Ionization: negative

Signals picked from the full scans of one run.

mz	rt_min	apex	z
130.892	18.06	1.1e1	-
829.529	18.06	1.0e1	-
136.906	18.07	3.8e1	-
728.638	18.07	1.3e1	-
435.719	18.08	2.4e1	-
421.784	18.08	2.3e1	-
245.796	18.08	1.1e1	-
610.644	18.08	1.1e1	-
297.820	18.09	2.5e1	-
395.766	18.09	1.5e1	-
718.591	18.09	1.4e1	-
817.551	18.09	1.2e1	-
103.949	18.09	1.0e1	-
274.850	18.09	9.7e0	-
253.835	18.10	2.8e1	-
480.712	18.10	2.5e1	-
162.927	18.10	1.8e1	-
512.726	18.10	1.7e1	-
295.832	18.10	1.0e1	-
331.796	18.10	1.0e1	-
756.555	18.10	8.1e0	-
180.900	18.11	3.2e1	-
699.619	18.11	2.0e1	-
457.759	18.11	1.6e1	-
105.936	18.11	1.3e1	-
775.569	18.11	1.3e1	-
146.881	18.11	1.1e1	-
833.531	18.11	9.1e0	-
118.938	18.11	9.1e0	-
420.785	18.12	2.5e1	-
467.763	18.12	1.7e1	-
469.778	18.13	4.1e1	-
183.012	18.13	1.6e1	-
230.866	18.13	1.0e1	-
578.689	18.13	9.4e0	-
332.804	18.14	1.7e1	-
759.587	18.14	1.2e1	-
299.826	18.14	6.6e0	-
126.881	18.14	6.1e0	-
703.617	18.15	9.1e0	-
334.790	18.16	3.4e1	-
180.896	18.16	1.8e1	-
506.704	18.16	1.1e1	-
525.718	18.16	2.1e1	-
150.914	18.17	1.4e1	-
435.719	18.18	1.6e1	-
129.876	18.18	1.2e1	-
101.941	18.19	1.0e1	-
584.673	18.19	7.0e0	-
152.896	18.20	2.8e1	-
190.865	18.20	1.3e1	-
683.640	18.20	6.1e0	-
116.925	18.21	2.2e1	-
162.981	18.21	1.0e1	-
115.918	18.21	8.1e0	-
337.837	18.21	4.1e0	-
274.859	18.22	1.4e1	-
178.974	18.22	7.1e0	-
104.922	18.22	6.1e0	-
689.609	18.22	5.1e0	-
206.965	18.23	1.3e1	-
376.784	18.23	1.0e1	-
599.677	18.23	8.1e0	-
395.829	18.23	5.1e0	-
129.882	18.24	1.4e1	-
391.716	18.24	6.1e0	-
525.702	18.25	1.4e1	-
171.880	18.25	7.1e0	-
621.652	18.25	7.1e0	-
159.893	18.25	6.2e0	-
103.920	18.26	2.1e1	-
136.907	18.26	1.7e1	-
132.863	18.26	6.1e0	-
336.863	18.27	1.5e1	-
718.613	18.27	7.1e0	-
308.858	18.27	6.1e0	-
117.931	18.27	9.7e0	-
135.902	18.27	6.1e0	-
186.879	18.27	5.1e0	-
554.715	18.28	1.3e1	-
771.543	18.28	3.0e0	-
424.781	18.29	1.1e1	-
174.877	18.30	3.6e1	-
178.976	18.30	8.1e0	-
418.802	18.30	4.2e0	-
219.877	18.31	9.1e0	-
136.858	18.31	3.0e0	-
229.021	18.33	8.1e0	-
138.012	18.33	3.0e0	-
162.975	18.33	1.1e1	-
615.707	18.33	8.0e0	-
440.820	18.33	6.1e0	-
751.614	18.33	3.0e0	-
152.894	18.34	2.2e1	-
116.924	18.34	1.2e1	-
160.885	18.34	7.1e0	-
134.868	18.34	6.1e0	-
352.853	18.35	1.9e1	-
435.719	18.35	1.0e1	-
420.780	18.35	6.3e0	-
492.695	18.35	6.1e0	-
687.601	18.35	4.1e0	-
245.795	18.37	7.1e0	-
625.688	18.37	3.0e0	-
206.916	18.38	4.1e0	-
206.971	18.38	1.3e1	-
541.702	18.38	8.6e0	-
295.841	18.38	4.1e0	-
264.878	18.40	7.1e0	-
505.729	18.40	6.1e0	-
132.858	18.40	5.1e0	-
257.882	18.40	2.0e0	-
234.911	18.41	8.1e0	-
145.930	18.42	1.8e1	-
103.942	18.42	7.6e0	-
162.934	18.42	6.3e0	-
458.751	18.42	4.1e0	-
423.757	18.42	3.0e0	-
245.808	18.43	4.1e0	-
170.863	18.43	3.0e0	-
174.879	18.44	1.8e1	-
162.887	18.44	1.3e1	-
134.986	18.45	1.1e1	-
436.716	18.45	6.1e0	-
180.895	18.46	1.2e1	-
160.890	18.46	1.1e1	-
117.935	18.46	8.1e0	-
190.927	18.47	4.1e1	-
541.726	18.47	1.0e1	-
118.988	18.47	8.7e0	-
105.940	18.47	7.1e0	-
173.868	18.48	4.4e1	-
176.849	18.48	3.5e0	-
226.872	18.48	3.0e0	-
207.829	18.48	3.0e0	-
427.755	18.48	3.0e0	-
307.848	18.49	2.4e1	-
471.775	18.49	4.1e0	-
183.012	18.49	1.5e1	-
115.921	18.50	4.1e0	-
217.855	18.51	2.7e1	-
469.777	18.51	1.6e1	-
525.702	18.51	7.1e0	-
465.761	18.51	4.1e0	-
524.685	18.51	4.1e0	-
475.686	18.51	2.0e0	-
132.868	18.52	1.4e1	-
174.875	18.53	2.0e1	-
148.901	18.53	3.0e0	-
100.932	18.54	9.1e0	-
456.752	18.54	6.5e0	-
500.769	18.54	5.1e0	-
289.791	18.54	4.1e0	-
162.983	18.54	1.6e1	-
178.975	18.54	1.3e1	-
250.838	18.54	5.1e0	-
654.632	18.56	5.1e0	-
613.696	18.56	4.1e0	-
132.908	18.56	3.0e0	-
180.895	18.58	7.1e0	-
129.884	18.58	5.1e0	-
206.971	18.60	2.1e1	-
135.903	18.60	3.0e0	-
150.912	18.60	8.4e0	-
185.877	18.60	5.1e0	-
148.898	18.60	4.1e0	-
190.927	18.61	2.8e1	-
697.566	18.61	2.0e0	-
118.991	18.62	1.1e1	-
364.799	18.63	7.1e0	-
429.798	18.63	4.1e0	-
611.128	18.63	4.1e0	-
101.953	18.65	4.1e0	-
178.975	18.65	1.3e1	-
101.930	18.65	4.1e0	-
706.572	18.65	2.0e0	-
183.016	18.66	2.0e1	-
263.866	18.66	1.9e1	-
160.889	18.66	1.4e1	-
159.891	18.66	1.0e1	-
117.932	18.66	5.8e0	-
566.721	18.66	2.0e0	-
171.874	18.67	4.1e0	-
132.872	18.68	8.1e0	-
100.957	18.68	3.0e0	-
780.503	18.68	2.0e0	-
614.659	18.68	2.0e0	-
182.896	18.69	4.1e0	-
100.942	18.69	4.1e0	-
680.603	18.70	2.0e0	-
263.862	18.71	2.3e1	-
145.930	18.71	1.3e1	-
116.928	18.71	1.1e1	-
542.734	18.71	5.1e0	-
482.767	18.71	5.1e0	-
158.894	18.71	5.1e0	-
217.857	18.71	1.7e1	-
262.860	18.72	1.8e1	-
424.773	18.72	9.1e0	-
129.888	18.72	6.1e0	-
